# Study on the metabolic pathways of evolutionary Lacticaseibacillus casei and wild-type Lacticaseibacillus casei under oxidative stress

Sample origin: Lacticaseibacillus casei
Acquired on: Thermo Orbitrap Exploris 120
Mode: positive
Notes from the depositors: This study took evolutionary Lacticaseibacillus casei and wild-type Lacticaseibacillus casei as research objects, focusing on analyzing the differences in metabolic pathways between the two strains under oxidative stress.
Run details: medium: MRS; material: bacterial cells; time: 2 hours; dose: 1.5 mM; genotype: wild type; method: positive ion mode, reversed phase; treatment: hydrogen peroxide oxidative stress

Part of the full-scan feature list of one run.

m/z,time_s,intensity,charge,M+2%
91.5046,1,1.4e7,-,-
89.0083,1,1.4e7,-,-
112.0179,1,1.2e7,-,-
109.0224,1,8.6e6,1,-
100.5099,1,8.1e6,-,-
90.0053,1,6.0e6,-,-
149.9880,1,4.4e6,-,-
144.9822,1,4.3e6,-,-
142.9590,1,3.3e6,1,14
304.8917,1,2.6e6,-,-
91.0059,1,2.5e6,-,-
91.0086,1,2.4e6,-,-
318.8866,1,2.3e6,1,36
89.0108,1,2.3e6,-,-
92.5034,1,2.0e6,-,-
100.9322,1,2.0e6,-,-
146.9804,1,2.0e6,-,-
89.0084,1,1.3e7,-,-
328.9154,1,1.3e7,-,-
180.9898,1,1.1e7,1,9
139.9633,1,1.1e7,1,9
97.5144,1,1.0e7,1,-
99.0138,1,9.8e6,-,-
110.5219,1,8.4e6,-,-
87.0041,1,8.2e6,-,-
138.4800,1,7.6e6,-,-
90.0070,1,7.0e6,-,-
126.9720,1,6.0e6,-,-
186.9809,1,5.9e6,-,-
285.8935,1,5.9e6,-,-
97.9687,1,5.0e6,-,-
98.0136,1,4.8e6,-,-
305.8996,1,4.8e6,-,-
118.5277,1,4.6e6,-,-
111.9684,1,3.8e6,-,-
140.9617,1,3.6e6,-,-
181.9883,1,3.5e6,-,-
195.9935,1,3.5e6,-,-
246.8623,1,3.3e6,-,-
286.8917,1,2.9e6,-,-
131.9742,1,2.9e6,-,-
167.9985,1,2.8e6,-,-
111.5219,1,2.6e6,-,-
116.5242,1,2.6e6,-,-
109.5216,1,2.3e6,-,-
105.0162,1,2.0e6,-,-
140.9957,1,1.9e6,-,-
100.5099,2,5.4e6,-,-
97.5144,3,5.0e6,-,-
76.0394,5,2.2e6,-,-
100.5099,5,2.6e6,-,-
76.0394,5,2.5e6,-,-
100.5100,6,2.3e6,-,-
76.0395,7,2.0e6,-,-
77.9988,9,4.4e6,-,-
77.9988,10,4.4e6,-,-
88.0757,10,4.4e6,-,-
76.0394,11,2.2e6,-,-
113.9637,13,6.2e6,-,-
100.5099,13,2.6e6,-,-
77.9988,15,3.9e6,-,-
76.0394,16,2.1e6,-,-
100.5099,17,2.8e6,-,-
76.0394,17,2.0e6,-,-
88.5091,18,4.6e6,1,-
77.9988,20,3.5e6,-,-
100.5099,20,2.5e6,-,-
77.9988,20,3.4e6,-,-
852.2981,22,3.3e6,1,8
100.5099,26,2.6e6,-,-
77.9988,27,3.2e6,-,-
111.0202,28,7.1e6,-,-
91.5047,28,3.2e6,-,-
100.5100,28,2.4e6,-,-
93.6019,28,3.0e6,-,-
73.5317,29,8.0e6,-,-
112.0180,29,3.0e6,-,-
174.1363,29,3.0e6,2,-
141.9586,29,1.2e7,-,-
110.0086,29,3.9e6,-,-
102.1152,29,3.2e6,-,-
85.0887,29,2.4e6,-,-
70.0127,29,1.2e7,-,-
98.0135,29,5.6e6,-,-
118.0863,29,5.0e6,-,-
266.6580,29,3.2e6,2,-
203.2230,30,1.3e7,1,-
79.0179,30,8.6e6,-,-
202.6288,30,5.5e6,-,-
146.1652,30,4.4e6,-,-
255.9380,30,2.9e6,-,-
71.0291,30,1.2e7,-,-
112.0062,30,9.7e6,-,-
86.0964,30,6.3e6,-,-
365.2760,30,2.5e6,-,-
70.5141,30,2.3e6,-,-
308.2180,30,2.2e6,1,-
271.9161,30,2.2e6,-,-
75.0323,30,6.2e6,-,-
272.9417,30,3.9e6,1,23
185.1033,30,3.0e6,-,-
246.1324,30,2.4e6,2,-
111.0095,31,1.1e7,1,-
97.9913,31,1.0e7,-,-
91.0275,31,1.0e7,-,-
143.9969,31,7.2e6,-,-
102.5527,31,7.0e6,-,-
225.9865,31,4.9e6,1,-
99.5311,31,4.5e6,-,-
129.0201,31,4.2e6,-,-
84.0376,31,3.8e6,-,-
216.6319,31,3.4e6,2,-
126.9896,31,3.4e6,-,-
213.6139,31,2.7e6,2,-
95.5455,31,2.6e6,-,-
244.9467,31,2.6e6,-,-
111.0121,31,2.4e6,-,-
91.5423,31,2.3e6,-,-
127.0028,31,2.1e6,-,-
91.0447,31,2.0e6,-,-
257.9772,31,8.6e6,1,13
280.9932,31,6.0e6,1,-
98.5152,31,1.9e6,-,-
94.5469,31,1.1e7,-,-
272.9526,31,4.7e6,1,19
77.5003,31,4.7e6,-,-
72.0280,31,3.5e6,-,-
207.1107,31,1.9e6,-,-
112.0063,31,1.1e7,-,-
109.5216,31,9.2e6,-,-
254.9421,31,8.9e6,-,-
295.9686,31,6.8e6,1,17
112.9668,31,6.8e6,-,-
103.1230,31,6.7e6,-,-
100.0244,31,6.1e6,1,-
102.5355,31,4.9e6,-,-
82.0191,31,4.8e6,-,-
198.9400,31,4.5e6,-,-
224.9897,31,4.3e6,1,12
149.9528,31,4.3e6,-,-
216.9506,31,4.3e6,-,-
89.5098,31,4.0e6,-,-
110.5415,31,3.5e6,-,-
169.0458,31,3.2e6,-,-
153.0393,31,2.8e6,-,-
139.0179,31,2.4e6,-,-
154.0360,31,2.3e6,-,-
90.0283,31,2.3e6,-,-
153.9933,31,2.0e6,-,-
79.0179,32,1.4e7,-,-
86.0965,32,1.1e7,-,-
270.9196,32,9.8e6,-,-
255.9448,32,6.2e6,-,-
214.9176,32,4.2e6,-,-
92.5223,32,3.8e6,-,-
190.9794,32,3.6e6,-,-
142.5895,32,3.5e6,-,-
138.0894,32,3.5e6,-,-
133.5842,32,3.2e6,-,-
124.0864,32,2.6e6,-,-
195.6211,32,2.5e6,-,-
182.9024,32,2.5e6,-,-
181.6053,32,2.3e6,-,-
158.9723,32,2.3e6,-,-
192.9763,32,2.2e6,-,-
259.6270,32,2.1e6,-,-
311.9461,32,2.0e6,-,-
181.5998,32,2.0e6,-,-
218.1499,32,1.2e7,1,-
102.5708,32,7.8e6,-,-
109.5786,32,5.6e6,-,-
261.1558,32,4.7e6,1,-
275.1714,32,3.7e6,-,-
175.0895,32,3.3e6,-,-
262.1507,32,2.7e6,-,-
89.5449,32,2.2e6,-,-
153.0946,32,2.1e6,-,-
291.1663,32,1.9e6,-,-
116.0706,32,1.2e7,-,-
265.1758,32,9.9e6,1,-
213.0982,32,8.5e6,1,-
234.1449,32,6.8e6,1,-
276.1555,32,6.0e6,-,-
248.1605,32,5.5e6,-,-
116.5739,32,4.6e6,-,-
107.0528,32,4.5e6,-,-
129.5761,32,4.4e6,-,-
129.1023,32,4.3e6,-,-
262.1400,32,3.5e6,-,-
122.5865,32,3.4e6,-,-
212.1030,32,3.1e6,-,-
117.5761,32,3.0e6,-,-
168.0816,32,2.8e6,-,-
278.1347,32,2.7e6,-,-
145.0972,32,2.6e6,-,-
130.4919,32,2.4e6,-,-
115.5786,32,2.4e6,-,-
138.5814,32,2.2e6,-,-
295.1500,32,1.3e7,1,-
121.0684,32,7.9e6,-,-
